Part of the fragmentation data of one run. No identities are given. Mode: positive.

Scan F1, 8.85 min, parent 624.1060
MZ,I(rel)
87.0482,26
89.0643,31
99.0842,31
115.0793,21
117.0952,97
133.0887,46
157.1255,19
166.0956,22
175.1371,39
177.1139,22
233.1788,22
313.1998,19
331.2133,18
389.2503,47
437.2353,24
447.2950,52
505.3324,41
549.3516,18
563.3775,33
611.3588,21
621.4139,29
622.0308,100

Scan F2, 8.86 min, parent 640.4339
MZ,I(rel)
81.0364,23
89.0640,30
99.0855,26
117.0946,100
133.0895,46
175.1362,67
177.1153,22
186.1273,23
233.1765,36
313.2008,26
331.2096,25
389.2528,75
397.2332,25
426.2547,22
447.2953,97
481.2599,30
484.2981,32
505.3354,72
513.3153,51
563.3756,52
597.3411,54
621.4163,31

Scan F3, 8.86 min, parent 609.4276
MZ,I(rel)
87.0486,24
89.0651,27
115.0784,22
117.0946,100
133.0899,60
157.1267,35
175.1366,75
177.1171,39
233.1738,35
313.1978,37
331.2091,33
349.1843,21
389.2513,46
390.2572,21
429.2878,24
433.2769,22
447.2957,62
505.3405,32
563.3771,33
567.3362,21
606.0626,29
606.3928,28

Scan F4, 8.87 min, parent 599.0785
MZ,I(rel)
99.0859,7
103.0429,7
117.0938,22
133.0897,13
157.1261,7
175.1351,18
177.1172,7
313.2025,7
363.1659,10
371.2393,9
389.2509,16
425.2484,6
447.2938,17
505.3367,11
537.2914,7
563.3738,8
595.3311,9
596.0599,93
596.3945,100
596.7294,49
597.0594,22
597.3981,8

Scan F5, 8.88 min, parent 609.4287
MZ,I(rel)
87.0491,19
99.0838,30
115.0802,23
117.0942,100
133.0887,35
144.0819,19
157.1259,18
175.1364,36
177.1169,24
233.1756,25
313.2009,23
331.2153,25
389.2505,54
393.2160,34
433.2805,18
440.2658,22
447.2950,66
451.2512,22
505.3361,41
509.2932,27
563.3763,31
567.3372,26

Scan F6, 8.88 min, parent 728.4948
MZ,I(rel)
99.0840,26
115.0804,35
117.0588,31
117.0943,96
157.1054,23
157.1259,39
175.0973,21
175.1366,100
186.1270,29
233.1781,47
313.2018,27
331.2083,28
389.2152,37
389.2546,48
447.2604,44
447.2936,64
505.3009,31
505.3302,34
563.3530,26
621.3995,22
679.4351,27
703.7940,26

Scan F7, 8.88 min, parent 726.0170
MZ,I(rel)
87.0479,23
99.0849,33
108.0885,28
115.0791,29
117.0582,33
117.0953,100
157.1094,27
157.1252,44
175.1351,80
186.1273,22
233.1779,41
313.2029,36
389.2162,27
389.2526,34
447.2573,33
447.2890,38
505.3002,29
505.3381,27
563.3410,31
679.4210,40
699.4841,22
722.4916,19

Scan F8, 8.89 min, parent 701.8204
MZ,I(rel)
87.0484,27
89.0643,44
99.0843,36
115.0779,31
117.0951,59
133.0892,52
144.0794,29
157.1254,28
166.0948,23
175.1355,49
177.1111,26
233.1786,36
435.2578,16
463.2880,20
563.3733,17
565.3549,18
579.3660,18
639.4003,23
653.4113,15
667.4276,16
699.4634,100
699.9659,62

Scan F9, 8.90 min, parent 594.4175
MZ,I(rel)
87.0501,35
89.0637,43
99.0845,28
117.0952,100
133.0894,52
157.1258,33
175.1368,66
177.1153,32
233.1763,30
313.1979,38
331.2095,53
349.1844,68
371.2429,36
389.2534,97
407.2290,28
447.2936,84
448.2967,24
505.3327,65
523.3071,38
563.3802,46
581.3478,29
591.3891,25

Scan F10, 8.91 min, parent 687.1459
MZ,I(rel)
87.0488,33
89.0633,64
99.0836,28
115.0793,21
117.0955,100
133.0894,70
144.0795,26
157.1248,46
166.0940,23
175.1368,83
177.1167,64
233.1769,29
389.2448,21
447.2883,27
463.2908,20
505.3282,19
565.3553,28
623.4014,23
625.3766,21
629.4206,25
653.4149,21
683.4262,20

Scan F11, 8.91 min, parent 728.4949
MZ,I(rel)
87.0491,23
99.0851,33
108.0901,29
115.0789,41
117.0593,21
117.0945,100
157.1248,48
175.1362,78
186.1263,31
233.1775,49
306.2810,26
313.2023,23
331.2104,25
389.2193,30
389.2543,50
447.2554,42
447.2928,67
505.2988,37
505.3360,40
563.3420,30
621.3876,35
679.4277,35

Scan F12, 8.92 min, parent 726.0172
MZ,I(rel)
87.0485,22
99.0851,34
108.0904,36
115.0789,33
117.0949,100
157.1263,43
175.1358,83
186.1255,27
233.1781,44
331.2060,21
389.2189,28
389.2515,23
447.2616,31
505.3018,44
505.3388,30
563.3366,24
674.1103,23
674.4434,20
679.4331,25
704.1302,23
722.4934,67
722.9944,28

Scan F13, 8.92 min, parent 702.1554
MZ,I(rel)
87.0482,15
89.0659,12
99.0849,17
115.0786,17
117.0951,34
133.0893,34
144.0794,13
157.1255,21
175.1364,39
177.1139,11
188.1058,11
233.1750,19
389.2574,15
447.2909,15
505.3386,16
563.3792,12
644.0961,22
644.4286,22
670.4530,13
699.4742,100
699.9800,82
700.4865,37

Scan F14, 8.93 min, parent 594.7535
MZ,I(rel)
99.0835,26
117.0949,87
133.0898,48
157.1263,28
175.1349,48
177.1153,20
233.1766,35
313.2007,44
331.2130,28
349.1876,46
371.2413,22
389.2512,83
407.2273,40
447.2912,100
448.2976,24
465.2686,23
505.3342,89
506.3388,19
523.3090,23
563.3762,45
581.3492,38
592.3796,19

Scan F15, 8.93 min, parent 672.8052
MZ,I(rel)
87.0488,8
89.0641,9
99.0845,5
115.0802,7
117.0948,19
133.0891,14
144.0825,6
157.1236,7
166.0946,6
175.1358,17
177.1159,9
233.1740,6
313.2004,5
349.1846,5
391.2333,6
637.4113,6
639.3938,5
669.4489,16
669.9518,22
670.4587,100
670.7022,8
670.9592,63

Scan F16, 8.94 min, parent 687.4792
MZ,I(rel)
87.0494,33
89.0646,38
99.0846,43
115.0775,22
117.0952,100
133.0889,72
144.0808,22
157.1256,35
175.1362,81
177.1164,49
233.1761,29
389.2524,35
447.2894,41
505.3333,35
563.3737,35
621.4211,24
627.3539,23
629.4206,36
629.7680,24
630.0864,27
679.4598,22
684.4443,35

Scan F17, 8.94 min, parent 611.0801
MZ,I(rel)
87.0485,35
89.0625,23
99.0847,46
115.0784,26
117.0945,73
133.0890,29
175.1372,67
313.2000,46
331.2103,44
353.2047,35
389.2533,81
393.2091,52
440.2670,29
447.2931,100
451.2513,29
469.2892,36
505.3377,50
509.2924,32
563.3749,42
567.3367,34
609.0302,34
609.3627,39

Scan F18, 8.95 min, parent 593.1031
MZ,I(rel)
87.0490,33
115.0785,28
117.0946,100
133.0895,32
175.1358,71
313.1997,39
331.2084,36
349.1867,51
371.2392,26
389.2514,97
418.2601,33
445.2809,28
447.2911,96
448.2981,31
476.2980,40
505.3283,72
523.3082,34
563.3767,57
581.3505,48
590.7161,50
591.0530,53
591.3837,37

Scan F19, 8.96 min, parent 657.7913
MZ,I(rel)
87.0480,33
89.0643,48
99.0849,51
115.0789,40
117.0942,98
133.0896,100
144.0801,26
157.1267,34
166.0935,35
175.1356,91
177.1134,51
233.1763,32
447.2893,43
449.2676,30
477.3056,39
505.3341,38
521.3256,33
565.3582,36
595.3612,35
623.3961,30
637.4138,29
654.4223,27

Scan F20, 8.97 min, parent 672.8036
MZ,I(rel)
89.0644,16
99.0842,17
117.0947,35
133.0889,20
157.1259,10
175.1357,14
177.1151,13
233.1768,14
389.2485,15
419.2595,7
433.2758,7
447.2909,13
505.3312,14
507.3142,7
563.3711,8
565.3511,7
621.4139,7
669.4460,20
669.9503,17
670.4579,100
670.6980,9
670.9590,80

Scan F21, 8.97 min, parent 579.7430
MZ,I(rel)
89.0651,31
117.0949,98
133.0887,52
175.1363,70
177.1145,34
299.1402,36
305.1581,35
313.1993,54
331.2104,60
389.2520,100
390.2572,37
396.2398,39
421.2414,32
447.2951,92
454.2852,35
479.2849,55
505.3364,85
512.3229,33
537.3267,63
563.3799,56
564.3860,41
576.7091,37

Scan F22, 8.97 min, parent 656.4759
MZ,I(rel)
89.0646,53
115.0781,23
117.0944,100
133.0897,90
157.1250,30
175.1348,60
177.1137,50
233.1760,37
377.2121,25
389.2493,30
391.2316,22
396.2412,21
447.2914,39
505.3319,28
507.3130,22
521.3312,29
535.3516,21
563.3687,21
621.4159,26
651.4316,26
654.4091,34
654.7563,34

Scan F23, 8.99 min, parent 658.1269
MZ,I(rel)
87.0475,36
89.0645,20
99.0842,51
115.0786,26
117.0945,100
133.0892,62
144.0814,26
157.1250,20
175.1367,56
177.1158,32
233.1763,31
349.1797,19
389.2511,46
433.2747,23
445.2818,18
447.2957,37
505.3348,36
563.3780,31
607.4048,18
621.4154,25
653.4078,26
655.3910,22

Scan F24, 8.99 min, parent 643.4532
MZ,I(rel)
87.0489,38
89.0649,39
99.0849,26
115.0786,35
117.0946,100
133.0890,55
157.1257,45
175.1361,65
177.1136,43
233.1772,42
333.1916,23
389.2469,27
391.2282,25
405.2455,34
419.2621,25
447.2912,37
477.3036,23
505.3311,26
523.3029,23
593.3883,30
640.0882,26
640.4122,32

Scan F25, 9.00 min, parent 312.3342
MZ,I(rel)
88.0805,100
121.0325,40
150.0590,24
167.0363,26
197.0469,40
310.3133,36

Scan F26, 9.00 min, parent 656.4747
MZ,I(rel)
87.0491,19
89.0647,33
99.0837,38
115.0798,30
117.0952,100
133.0889,52
157.1257,21
175.1358,69
177.1143,29
186.1258,24
233.1770,28
313.1990,23
389.2503,39
447.2936,58
481.2610,21
505.3343,49
542.3295,19
563.3715,32
597.3477,23
621.4163,35
654.0842,23
654.4229,30

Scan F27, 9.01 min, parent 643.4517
MZ,I(rel)
87.0487,34
89.0640,31
99.0843,50
115.0782,30
117.0951,100
133.0885,77
157.1261,53
175.1354,59
177.1159,31
233.1763,34
313.2010,32
331.2099,24
389.2480,47
391.2306,24
435.2612,25
447.2912,61
479.2835,24
491.3107,24
505.3329,43
563.3791,36
607.3956,25
640.4200,32

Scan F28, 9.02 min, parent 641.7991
MZ,I(rel)
99.0832,39
115.0793,48
117.0942,100
133.0885,67
157.1234,31
175.1359,94
177.1148,25
233.1789,52
331.2133,37
389.2496,47
433.2649,25
437.2355,35
447.2910,47
491.3109,25
505.3314,61
549.3444,39
563.3791,36
611.3638,31
621.4210,32
639.4006,53
639.6670,41
639.7455,27

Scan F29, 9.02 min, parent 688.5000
MZ,I(rel)
87.0483,23
99.0837,25
108.0891,21
115.0792,32
117.0941,100
157.1232,32
175.1363,77
177.1149,25
186.1282,20
233.1764,37
313.1991,30
331.2114,27
371.2387,17
389.2538,56
447.2923,79
505.3348,49
506.3387,18
563.3726,53
564.3854,21
621.4186,47
679.4631,28
680.4633,19

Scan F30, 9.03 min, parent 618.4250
MZ,I(rel)
87.0482,8
89.0626,7
99.0857,8
103.0419,7
115.0799,6
117.0943,18
133.0886,7
157.1247,9
175.1360,11
233.1776,9
313.1952,6
363.1674,6
389.2520,12
447.2917,13
454.2678,7
505.3315,10
563.3741,7
615.4044,100
615.7380,95
616.0733,64
616.4090,36
616.7455,9

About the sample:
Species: Mus musculus
Mass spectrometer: impact
Study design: Fecal metabolomics of mice infected with Trypanosoma cruzi (Chagas disease model) compared with uninfected mice. Feces were collected repeatedly from before infection up to 90 days post-infection.
Material: feces
Treatment: uninfected control
Latitude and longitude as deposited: 32.84 N, 117.26 W
Method: LC-MS C18 positive ESI, maXis Impact
Health: healthy
Infection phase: post
Extract: 50% methanol
Time: day 7 post-infection
